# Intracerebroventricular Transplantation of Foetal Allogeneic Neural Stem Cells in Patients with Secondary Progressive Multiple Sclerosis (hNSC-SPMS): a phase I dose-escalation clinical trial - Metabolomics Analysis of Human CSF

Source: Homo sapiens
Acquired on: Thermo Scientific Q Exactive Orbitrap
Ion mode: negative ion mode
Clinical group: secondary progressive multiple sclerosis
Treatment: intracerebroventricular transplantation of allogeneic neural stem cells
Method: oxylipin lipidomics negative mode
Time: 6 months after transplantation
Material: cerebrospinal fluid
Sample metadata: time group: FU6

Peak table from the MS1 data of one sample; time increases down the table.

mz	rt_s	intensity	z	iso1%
474.1920	331	3.5e4	-	-
116.9196	331	3.1e4	-	-
358.0135	331	2.8e4	-	-
475.1600	331	2.8e4	-	-
470.1980	331	2.7e4	-	-
429.1950	331	2.5e4	-	-
472.1604	331	2.1e4	-	-
473.1596	331	2.0e4	-	-
103.0386	332	7.6e4	-	-
585.5103	332	5.3e4	1	44
351.2517	332	3.4e4	-	-
613.5419	332	2.8e4	1	40
281.2488	332	2.7e4	-	-
352.2859	332	2.4e4	-	-
297.2436	332	1.2e5	1	16
655.0684	332	5.2e4	1	59
216.1236	332	2.7e4	-	-
613.0760	332	2.8e5	1	57
717.4439	332	3.4e4	1	52
431.0326	333	2.0e5	1	33
497.0929	333	1.7e5	1	37
282.9949	333	9.7e4	-	-
649.0540	333	7.2e4	1	58
302.0226	333	5.2e4	-	-
343.0527	333	5.0e4	-	-
583.1190	333	3.9e4	-	-
659.0819	333	3.4e4	-	-
523.0258	333	2.4e4	-	-
161.8931	333	2.3e4	-	-
283.9945	333	2.4e4	-	-
181.0975	333	2.0e4	-	-
557.0596	333	1.6e5	1	38
755.1331	333	5.5e4	1	41
739.0876	334	1.4e5	1	67
387.0974	334	8.6e4	1	26
723.1275	334	8.5e4	1	57
785.0928	334	7.7e4	1	63
722.1306	334	6.4e4	-	-
649.0344	334	5.3e4	-	-
650.0364	334	3.8e4	-	-
525.0785	334	2.9e4	-	-
741.1209	334	2.2e4	-	-
761.1326	334	2.6e5	1	60
490.9968	334	2.3e5	1	41
734.0961	334	1.3e5	1	63
775.1473	334	4.8e4	1	75
776.1846	334	3.8e4	1	43
163.0605	334	3.7e4	-	-
641.1072	334	3.6e4	-	-
759.1145	334	3.4e4	1	66
642.1084	334	2.7e4	1	56
747.1181	334	2.0e4	-	-
657.0470	335	6.8e4	1	53
463.2340	335	6.1e4	-	-
611.1148	335	5.6e4	1	58
775.1840	335	4.3e4	-	-
627.0556	335	3.8e4	1	46
748.1464	335	3.7e4	1	51
112.9843	335	2.3e5	-	-
474.1918	335	3.7e4	-	-
537.1139	336	2.3e5	1	40
375.0242	336	2.1e5	1	23
407.2650	336	9.2e4	1	16
269.2123	336	8.8e4	1	22
667.5333	336	7.1e4	1	45
451.0581	336	6.9e4	-	-
573.0905	336	6.1e4	-	-
523.0614	336	5.9e4	-	-
429.1955	336	5.8e4	-	-
421.0299	336	5.8e4	-	-
302.9848	336	5.6e4	-	-
519.1034	336	4.9e4	1	43
505.1491	336	4.4e4	-	-
627.1460	336	4.0e4	-	-
510.0104	336	3.9e4	-	-
574.0909	336	3.8e4	-	-
515.0516	336	3.7e4	-	-
659.5468	336	3.2e4	-	-
257.1756	336	3.0e4	-	-
645.0658	336	2.9e4	-	-
311.2017	336	2.9e4	-	-
242.1758	336	2.9e4	-	-
397.2359	336	2.5e4	-	-
472.1602	336	2.5e4	-	-
474.1606	336	2.4e4	-	-
511.0073	336	2.1e4	-	-
201.1127	336	2.1e4	-	-
103.0386	336	7.4e4	-	-
470.1979	336	6.4e4	-	-
575.0872	336	4.1e4	-	-
227.1650	336	3.1e4	-	-
418.9593	336	2.9e4	-	-
185.0812	336	2.1e4	-	-
112.9842	336	2.8e5	-	-
303.2330	336	1.8e5	-	-
224.0313	336	1.2e5	-	-
725.0861	336	6.0e4	-	-
283.2642	337	2.3e5	1	22
253.2171	337	1.0e5	-	-
282.9949	337	2.8e5	-	-
